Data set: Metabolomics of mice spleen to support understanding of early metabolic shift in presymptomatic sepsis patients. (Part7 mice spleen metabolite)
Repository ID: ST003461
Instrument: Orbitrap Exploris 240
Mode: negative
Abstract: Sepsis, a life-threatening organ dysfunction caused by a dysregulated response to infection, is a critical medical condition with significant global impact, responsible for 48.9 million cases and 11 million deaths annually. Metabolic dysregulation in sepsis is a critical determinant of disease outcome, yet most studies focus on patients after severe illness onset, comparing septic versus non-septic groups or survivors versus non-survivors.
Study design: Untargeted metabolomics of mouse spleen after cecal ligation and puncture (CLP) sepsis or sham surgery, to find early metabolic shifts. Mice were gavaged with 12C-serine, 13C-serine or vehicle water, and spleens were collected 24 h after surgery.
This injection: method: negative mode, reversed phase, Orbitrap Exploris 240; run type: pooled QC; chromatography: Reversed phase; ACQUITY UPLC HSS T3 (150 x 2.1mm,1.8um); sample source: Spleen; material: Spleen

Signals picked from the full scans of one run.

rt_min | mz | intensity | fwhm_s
8.44 | 286.051 | 5.8e4 | 3
8.44 | 362.941 | 5.7e4 | 78
8.44 | 393.894 | 5.5e4 | 72
8.45 | 302.912 | 5.8e4 | 36
8.45 | 593.795 | 5.8e4 | 38
8.46 | 222.950 | 8.2e4 | 57
8.46 | 247.902 | 7.9e4 | 55
8.46 | 375.843 | 7.1e4 | 32
8.46 | 488.829 | 7.0e4 | 73
8.46 | 278.890 | 6.0e4 | 29
8.47 | 420.841 | 1.1e5 | 64
8.47 | 299.234 | 9.2e4 | 3
8.47 | 233.861 | 8.7e4 | 41
8.47 | 245.887 | 7.4e4 | 63
8.47 | 102.934 | 7.2e4 | 14
8.47 | 325.833 | 6.1e4 | 71
8.47 | 310.857 | 6.0e4 | 46
8.48 | 239.067 | 3.7e5 | 3
8.49 | 476.831 | 5.8e4 | 80
8.50 | 387.286 | 6.3e4 | 3
8.51 | 333.136 | 1.9e5 | 3
8.51 | 223.900 | 1.1e5 | 18
8.51 | 401.123 | 1.1e5 | 3
8.51 | 237.873 | 5.6e4 | 34
8.52 | 243.890 | 2.1e5 | 69
8.52 | 350.126 | 1.4e5 | 3
8.52 | 125.899 | 7.5e4 | 64
8.52 | 102.934 | 7.3e4 | 4
8.52 | 517.968 | 6.6e4 | 3
8.54 | 169.925 | 2.4e5 | 57
8.55 | 131.952 | 8.2e4 | 64
8.55 | 316.801 | 6.8e4 | 61
8.55 | 656.715 | 6.7e4 | 45
8.56 | 478.777 | 5.9e4 | 88
8.56 | 205.883 | 5.5e4 | 20
8.57 | 248.904 | 2.9e5 | 64
8.57 | 158.908 | 2.1e5 | 57
8.57 | 328.827 | 1.2e5 | 76
8.57 | 102.934 | 8.5e4 | 3
8.57 | 433.128 | 6.3e4 | 7
8.58 | 253.919 | 1.6e5 | 77
8.58 | 365.140 | 1.6e5 | 8
8.58 | 213.873 | 9.2e4 | 40
8.58 | 226.900 | 7.5e4 | 57
8.58 | 382.131 | 6.7e4 | 5
8.58 | 443.084 | 6.1e4 | 5
8.58 | 511.071 | 6.0e4 | 5
8.59 | 234.924 | 4.7e5 | 58
8.59 | 289.934 | 2.2e5 | 57
8.59 | 303.913 | 1.3e5 | 67
8.59 | 238.937 | 1.1e5 | 57
8.59 | 792.690 | 1.0e5 | 76
8.59 | 602.793 | 1.0e5 | 65
8.59 | 194.924 | 6.0e4 | 80
8.59 | 589.762 | 5.9e4 | 59
8.60 | 213.915 | 4.2e5 | 67
8.60 | 207.837 | 2.9e5 | 55
8.60 | 119.908 | 2.1e5 | 58
8.60 | 142.914 | 2.0e5 | 57
8.60 | 252.916 | 1.6e5 | 57
8.60 | 214.867 | 1.3e5 | 42
8.60 | 223.902 | 1.2e5 | 5
8.60 | 293.885 | 1.0e5 | 62
8.60 | 183.856 | 7.0e4 | 9
8.60 | 228.908 | 6.9e4 | 44
8.60 | 121.905 | 6.8e4 | 22
8.60 | 191.860 | 6.1e4 | 48
8.61 | 203.886 | 2.5e5 | 64
8.61 | 353.849 | 6.9e4 | 36
8.61 | 174.908 | 6.3e4 | 57
8.62 | 618.764 | 2.1e5 | 80
8.62 | 233.155 | 9.5e4 | 3
8.62 | 439.889 | 5.9e4 | 77
8.62 | 556.764 | 5.6e4 | 76
8.63 | 238.875 | 3.3e5 | 59
8.63 | 123.878 | 9.9e4 | 49
8.63 | 676.797 | 7.5e4 | 75
8.65 | 230.843 | 1.0e5 | 40
8.66 | 102.934 | 7.7e4 | 5
8.66 | 170.910 | 5.7e4 | 31
8.67 | 122.894 | 8.8e4 | 57
8.67 | 281.903 | 7.2e4 | 55
8.68 | 201.889 | 4.3e5 | 58
8.68 | 226.892 | 1.9e5 | 51
8.68 | 161.850 | 1.5e5 | 39
8.68 | 91.912 | 1.4e5 | 57
8.68 | 150.877 | 1.3e5 | 58
8.68 | 209.834 | 1.1e5 | 52
8.68 | 134.895 | 8.7e4 | 16
8.68 | 209.923 | 6.9e4 | 23
8.68 | 145.923 | 6.2e4 | 13
8.68 | 190.933 | 5.9e4 | 70
8.69 | 313.239 | 2.0e5 | 3
8.69 | 443.831 | 1.2e5 | 80
8.69 | 371.901 | 9.6e4 | 80
8.69 | 458.161 | 8.5e4 | 3
8.69 | 466.816 | 8.4e4 | 58
8.69 | 448.132 | 7.9e4 | 3
8.69 | 176.909 | 7.2e4 | 49
8.69 | 102.933 | 7.0e4 | 5
8.70 | 384.861 | 7.0e4 | 13
8.71 | 530.867 | 6.6e4 | 34
8.73 | 339.807 | 6.2e4 | 39
8.74 | 394.890 | 4.7e5 | 90
8.74 | 240.872 | 1.3e5 | 56
8.74 | 159.897 | 1.2e5 | 57
8.74 | 236.929 | 1.2e5 | 64
8.74 | 378.918 | 1.1e5 | 61
8.76 | 224.896 | 4.8e5 | 59
8.76 | 349.836 | 1.9e5 | 61
8.76 | 219.951 | 9.3e4 | 13
8.78 | 384.161 | 1.7e5 | 3
8.78 | 102.934 | 6.9e4 | 5
8.78 | 511.828 | 5.5e4 | 24
8.79 | 569.206 | 1.8e5 | 3
8.79 | 376.891 | 1.1e5 | 10
8.79 | 185.947 | 9.9e4 | 7
8.79 | 300.920 | 9.5e4 | 8
8.80 | 132.868 | 4.4e5 | 7
8.80 | 102.949 | 4.2e5 | 106
8.80 | 538.167 | 3.2e5 | 5
8.80 | 559.176 | 2.0e5 | 5
8.80 | 255.929 | 1.3e5 | 7
8.80 | 494.228 | 1.2e5 | 3
8.80 | 203.087 | 1.1e5 | 5
8.80 | 217.952 | 1.0e5 | 7
8.80 | 683.256 | 9.4e4 | 5
8.80 | 692.203 | 8.4e4 | 5
8.80 | 574.145 | 8.3e4 | 3
8.80 | 442.166 | 8.1e4 | 5
8.80 | 649.132 | 7.8e4 | 3
8.80 | 655.166 | 6.8e4 | 3
8.80 | 186.934 | 6.6e4 | 5
8.80 | 544.203 | 6.1e4 | 5
8.81 | 912.507 | 4.9e5 | 3
8.81 | 923.544 | 3.7e5 | 3
8.81 | 559.237 | 3.4e5 | 4
8.81 | 410.299 | 2.7e5 | 3
8.81 | 421.227 | 2.6e5 | 5
8.81 | 456.304 | 2.4e5 | 3
8.81 | 725.148 | 2.3e5 | 5
8.81 | 527.275 | 2.1e5 | 5
8.81 | 403.953 | 2.0e5 | 6
8.81 | 615.268 | 1.8e5 | 5
8.81 | 620.223 | 1.8e5 | 5
8.81 | 624.215 | 1.8e5 | 5
8.81 | 647.206 | 1.8e5 | 5
8.81 | 609.251 | 1.7e5 | 5
8.81 | 265.148 | 1.7e5 | 5
8.81 | 91.514 | 1.7e5 | 3
8.81 | 496.284 | 1.7e5 | 3
8.81 | 703.167 | 1.7e5 | 5
8.81 | 501.202 | 1.6e5 | 3
8.81 | 565.239 | 1.6e5 | 4
8.81 | 110.976 | 1.5e5 | 5
8.81 | 598.239 | 1.5e5 | 3
8.81 | 913.587 | 1.5e5 | 3
8.81 | 737.498 | 1.5e5 | 3
8.81 | 555.196 | 1.3e5 | 3
8.81 | 687.194 | 1.1e5 | 4
8.81 | 647.132 | 1.1e5 | 4
8.81 | 615.195 | 1.0e5 | 3
8.81 | 146.966 | 1.0e5 | 9
8.81 | 229.937 | 9.7e4 | 7
8.81 | 572.147 | 9.1e4 | 4
8.81 | 677.238 | 9.0e4 | 5
8.81 | 935.512 | 8.6e4 | 3
8.81 | 755.180 | 8.5e4 | 3
8.81 | 569.306 | 8.3e4 | 3
8.81 | 803.092 | 7.5e4 | 3
8.81 | 530.204 | 7.0e4 | 3
8.81 | 945.522 | 6.8e4 | 3
8.81 | 669.161 | 6.7e4 | 4
8.81 | 695.138 | 6.1e4 | 3
8.81 | 455.313 | 5.6e4 | 3
8.82 | 657.161 | 4.9e5 | 4
8.82 | 579.218 | 3.3e5 | 5
8.82 | 537.176 | 3.3e5 | 3
8.82 | 541.263 | 3.2e5 | 4
8.82 | 693.211 | 2.9e5 | 5
8.82 | 560.183 | 1.5e5 | 5
8.82 | 549.202 | 1.4e5 | 5
8.82 | 715.201 | 1.3e5 | 5
8.82 | 469.264 | 1.3e5 | 5
8.82 | 390.907 | 1.2e5 | 7
8.82 | 793.137 | 1.2e5 | 5
8.82 | 143.952 | 1.1e5 | 12
8.82 | 157.931 | 9.4e4 | 8
8.82 | 293.178 | 8.4e4 | 4
8.82 | 611.155 | 8.1e4 | 3
8.82 | 313.164 | 8.0e4 | 4
8.82 | 656.164 | 7.7e4 | 3
8.82 | 633.227 | 7.4e4 | 5
8.82 | 501.276 | 6.8e4 | 3
8.82 | 509.236 | 6.7e4 | 3
8.82 | 495.267 | 6.1e4 | 3
8.82 | 187.097 | 6.0e4 | 7
8.83 | 393.250 | 1.3e5 | 3
8.83 | 761.198 | 1.2e5 | 6
8.83 | 455.188 | 1.2e5 | 5
8.83 | 101.981 | 7.0e4 | 5
8.83 | 396.146 | 5.7e4 | 3
8.84 | 92.920 | 8.7e4 | 39
8.84 | 573.218 | 5.6e4 | 5
8.85 | 446.162 | 1.6e5 | 3
8.85 | 436.132 | 1.4e5 | 3
8.85 | 102.933 | 6.8e4 | 7
8.85 | 472.109 | 6.8e4 | 3
8.86 | 377.162 | 1.1e5 | 3
8.86 | 394.152 | 1.0e5 | 3
8.86 | 219.950 | 9.8e4 | 16
8.86 | 445.149 | 6.9e4 | 3
8.94 | 544.998 | 1.7e5 | 3
8.94 | 530.025 | 1.1e5 | 3
8.94 | 600.008 | 9.6e4 | 3
8.94 | 518.041 | 6.2e4 | 3
8.94 | 121.905 | 5.9e4 | 20
8.95 | 223.901 | 1.1e5 | 12
8.96 | 379.156 | 3.1e5 | 7
8.96 | 396.147 | 1.2e5 | 7
8.96 | 447.144 | 1.0e5 | 7
8.96 | 525.087 | 8.8e4 | 7
8.97 | 457.099 | 1.0e5 | 5
8.97 | 661.062 | 6.8e4 | 5
8.99 | 593.074 | 7.1e4 | 6
8.99 | 210.867 | 6.8e4 | 16
8.99 | 164.836 | 6.3e4 | 34
9.01 | 219.845 | 5.8e4 | 72
9.02 | 133.907 | 1.5e5 | 14
9.04 | 102.934 | 7.8e4 | 8
9.05 | 400.069 | 7.1e4 | 4
9.06 | 408.101 | 2.2e5 | 3
9.06 | 418.130 | 1.5e5 | 4
9.06 | 398.072 | 1.2e5 | 4
9.07 | 482.138 | 1.3e5 | 5
9.07 | 219.951 | 8.8e4 | 11
9.07 | 480.140 | 6.0e4 | 4
9.07 | 438.179 | 5.6e4 | 3
9.08 | 393.250 | 4.5e5 | 5
9.08 | 495.116 | 2.9e5 | 4
9.08 | 459.139 | 2.2e5 | 4
9.08 | 514.148 | 1.3e5 | 5
9.08 | 550.125 | 7.9e4 | 4
9.08 | 102.934 | 7.8e4 | 7
9.08 | 383.221 | 6.3e4 | 4
9.08 | 490.168 | 5.6e4 | 4
9.09 | 455.188 | 6.0e4 | 9
9.09 | 510.083 | 5.9e4 | 4
9.14 | 532.220 | 1.0e5 | 4
9.14 | 542.249 | 9.8e4 | 3
9.15 | 443.332 | 1.9e5 | 3
9.18 | 506.204 | 1.1e5 | 4
9.19 | 489.214 | 1.8e5 | 4
9.19 | 557.202 | 9.5e4 | 4
9.19 | 567.157 | 6.7e4 | 3
9.19 | 619.767 | 5.7e4 | 22
9.19 | 250.884 | 5.6e4 | 22
9.19 | 416.150 | 5.5e4 | 6
9.20 | 149.887 | 2.1e5 | 67
9.20 | 206.855 | 5.8e4 | 34
9.23 | 102.934 | 7.7e4 | 9
9.25 | 219.951 | 7.6e4 | 8
9.26 | 520.162 | 7.5e4 | 5
9.26 | 434.049 | 6.4e4 | 3
9.26 | 470.074 | 6.3e4 | 4
9.26 | 436.046 | 5.7e4 | 3
9.27 | 408.101 | 3.7e5 | 4
9.27 | 421.079 | 1.9e5 | 4
9.27 | 709.991 | 1.9e5 | 4
9.27 | 373.204 | 1.3e5 | 3
9.27 | 480.103 | 1.1e5 | 4
9.27 | 699.962 | 1.0e5 | 4
9.27 | 418.130 | 9.8e4 | 4
9.27 | 510.133 | 7.6e4 | 5
9.27 | 431.107 | 7.5e4 | 4
9.27 | 564.060 | 5.8e4 | 3
9.27 | 402.066 | 5.5e4 | 3
9.30 | 250.145 | 8.0e4 | 3
9.31 | 219.951 | 1.1e5 | 3
9.31 | 371.291 | 6.3e4 | 3
9.34 | 462.878 | 7.8e4 | 34
9.36 | 485.279 | 4.2e5 | 4
9.38 | 102.934 | 7.8e4 | 8
9.40 | 175.962 | 5.9e4 | 36
9.42 | 529.306 | 2.9e5 | 5
9.42 | 361.166 | 8.8e4 | 3
9.42 | 378.157 | 7.8e4 | 3
9.42 | 492.195 | 7.6e4 | 11
9.43 | 482.166 | 7.4e4 | 9
9.43 | 484.163 | 5.8e4 | 9
9.43 | 127.942 | 5.6e4 | 26
9.45 | 200.859 | 8.0e4 | 3
9.46 | 393.172 | 2.6e5 | 7
9.46 | 461.159 | 1.3e5 | 7
9.46 | 471.115 | 1.1e5 | 7
9.46 | 539.102 | 9.0e4 | 7
9.46 | 675.078 | 7.2e4 | 7
9.46 | 607.090 | 7.0e4 | 9
9.47 | 410.162 | 9.5e4 | 7
9.49 | 573.332 | 2.2e5 | 4
9.49 | 187.861 | 1.1e5 | 37
9.50 | 102.949 | 3.9e5 | 45
9.50 | 219.951 | 9.2e4 | 8
9.50 | 102.934 | 8.2e4 | 7
9.53 | 617.358 | 1.4e5 | 4
9.56 | 219.950 | 1.0e5 | 16
9.57 | 666.060 | 5.7e4 | 12
9.58 | 661.385 | 8.7e4 | 3
9.61 | 223.901 | 1.5e5 | 34
9.62 | 705.410 | 6.3e4 | 3
9.64 | 325.833 | 6.7e4 | 30
9.65 | 102.934 | 7.0e4 | 7
9.72 | 102.934 | 8.3e4 | 13
9.77 | 462.878 | 9.1e4 | 32
9.84 | 219.951 | 9.8e4 | 17
9.93 | 200.859 | 1.0e5 | 3
9.95 | 102.934 | 7.8e4 | 6
9.97 | 622.762 | 8.1e4 | 32
9.98 | 596.010 | 1.8e5 | 4
9.99 | 606.039 | 3.3e5 | 3
9.99 | 223.901 | 1.1e5 | 15
10.01 | 219.951 | 1.0e5 | 10
10.02 | 588.331 | 2.6e5 | 5
10.02 | 241.914 | 8.3e4 | 28
10.04 | 407.187 | 1.4e5 | 5
10.04 | 564.331 | 1.1e5 | 4
10.05 | 328.099 | 3.0e5 | 4
10.05 | 390.098 | 7.1e4 | 3
10.06 | 341.076 | 7.1e4 | 4
10.08 | 219.951 | 9.6e4 | 4
10.12 | 219.951 | 1.0e5 | 9
10.13 | 102.934 | 7.2e4 | 5
10.20 | 207.931 | 6.3e4 | 40
10.23 | 223.901 | 1.4e5 | 16
10.26 | 381.232 | 4.5e5 | 5
10.29 | 191.931 | 6.7e4 | 7
10.31 | 219.951 | 9.6e4 | 14
10.32 | 102.934 | 7.1e4 | 11
10.35 | 339.807 | 6.2e4 | 96
10.36 | 102.933 | 7.4e4 | 5
10.44 | 102.949 | 4.2e5 | 35
10.44 | 102.933 | 7.6e4 | 5
10.46 | 425.258 | 2.9e5 | 5
10.46 | 219.951 | 8.0e4 | 6
10.50 | 219.951 | 8.9e4 | 7
10.55 | 102.934 | 7.2e4 | 13
10.59 | 469.285 | 1.7e5 | 5
10.59 | 747.692 | 5.5e4 | 94
10.60 | 223.902 | 1.3e5 | 22
10.61 | 127.942 | 5.5e4 | 18
10.64 | 219.950 | 1.0e5 | 9
10.73 | 513.311 | 1.3e5 | 5
10.73 | 102.933 | 7.3e4 | 5
10.76 | 212.921 | 5.9e4 | 91
10.77 | 219.951 | 1.3e5 | 12
10.80 | 321.211 | 8.1e4 | 5
10.83 | 557.337 | 9.1e4 | 5
10.85 | 102.934 | 8.5e4 | 11
10.88 | 294.954 | 5.5e4 | 88
10.92 | 219.951 | 1.2e5 | 9
10.94 | 83.931 | 5.6e4 | 58
10.95 | 175.962 | 6.1e4 | 70
10.97 | 219.951 | 1.2e5 | 14
10.98 | 556.764 | 5.8e4 | 146
11.00 | 102.934 | 7.9e4 | 7
11.13 | 223.902 | 1.4e5 | 30
11.14 | 102.934 | 8.7e4 | 3
11.19 | 102.934 | 7.7e4 | 3
11.21 | 219.951 | 1.0e5 | 9
11.22 | 223.901 | 1.1e5 | 3
11.23 | 102.933 | 7.1e4 | 3
11.27 | 219.950 | 1.1e5 | 3
11.28 | 462.878 | 8.9e4 | 74
11.33 | 102.949 | 3.9e5 | 41
11.41 | 102.934 | 7.2e4 | 12
11.42 | 204.018 | 5.5e4 | 104
11.45 | 223.901 | 1.3e5 | 23
11.45 | 219.951 | 1.2e5 | 16
11.52 | 102.933 | 5.6e4 | 4
11.59 | 102.934 | 8.4e4 | 6
11.60 | 219.951 | 8.2e4 | 4
11.62 | 654.806 | 5.5e4 | 251
11.65 | 223.901 | 1.1e5 | 3
11.65 | 219.951 | 8.9e4 | 3
11.67 | 102.934 | 7.2e4 | 14
11.68 | 219.951 | 9.3e4 | 5
11.68 | 175.962 | 5.8e4 | 43
11.72 | 223.901 | 1.2e5 | 18
11.75 | 670.029 | 5.6e4 | 5
11.76 | 680.058 | 8.2e4 | 5
11.80 | 219.951 | 1.0e5 | 12
11.99 | 219.951 | 1.0e5 | 8
12.02 | 223.901 | 1.3e5 | 10
12.02 | 462.878 | 8.7e4 | 66
12.06 | 132.868 | 2.8e5 | 5
12.06 | 141.913 | 6.2e4 | 132
12.10 | 312.837 | 6.4e4 | 4
12.11 | 200.859 | 8.8e4 | 8
12.11 | 241.914 | 6.2e4 | 5
12.17 | 102.934 | 8.5e4 | 20
